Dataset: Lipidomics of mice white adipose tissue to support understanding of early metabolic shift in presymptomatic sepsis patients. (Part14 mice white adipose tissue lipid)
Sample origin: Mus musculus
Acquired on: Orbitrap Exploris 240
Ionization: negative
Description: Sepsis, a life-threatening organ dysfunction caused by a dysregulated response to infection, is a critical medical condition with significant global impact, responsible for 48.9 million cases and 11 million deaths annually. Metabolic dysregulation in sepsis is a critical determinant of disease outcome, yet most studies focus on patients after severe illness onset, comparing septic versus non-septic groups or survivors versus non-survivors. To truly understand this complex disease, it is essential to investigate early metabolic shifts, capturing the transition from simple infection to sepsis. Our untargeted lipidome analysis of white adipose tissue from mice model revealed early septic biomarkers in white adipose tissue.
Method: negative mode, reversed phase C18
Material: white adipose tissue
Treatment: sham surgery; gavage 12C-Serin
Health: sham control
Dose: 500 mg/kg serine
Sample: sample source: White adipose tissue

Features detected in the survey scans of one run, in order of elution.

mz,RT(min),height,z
217.866,0.61,4.5e5,-
204.974,0.61,2.8e5,-
240.960,0.61,1.1e5,-
219.863,0.61,1.0e5,-
263.852,0.61,9.0e4,-
254.976,0.61,8.1e4,-
225.897,0.62,4.6e5,-
235.926,0.62,3.8e5,-
239.949,0.62,3.3e5,-
239.903,0.62,2.7e5,-
254.957,0.62,2.0e5,-
435.958,0.62,2.0e5,-
346.018,0.62,2.0e5,-
231.871,0.62,2.0e5,-
252.997,0.62,1.8e5,-
310.931,0.62,1.7e5,-
502.138,0.62,1.7e5,1
271.921,0.62,1.5e5,-
227.894,0.62,1.5e5,-
512.167,0.62,1.4e5,-
378.918,0.62,1.2e5,-
241.946,0.62,1.2e5,-
271.007,0.62,9.7e4,-
211.949,0.62,8.5e4,-
265.850,0.62,8.3e4,-
281.950,0.62,8.3e4,-
205.988,0.62,8.3e4,-
306.938,0.62,8.2e4,-
258.952,0.62,7.4e4,-
486.881,0.62,6.3e4,-
309.174,0.62,6.0e4,-
514.164,0.62,5.9e4,-
291.885,0.63,3.8e5,-
282.989,0.63,3.8e5,-
300.999,0.63,2.6e5,-
311.943,0.63,2.6e5,-
570.846,0.63,2.1e5,-
337.890,0.63,1.9e5,-
231.932,0.63,1.1e5,-
378.977,0.63,7.7e4,-
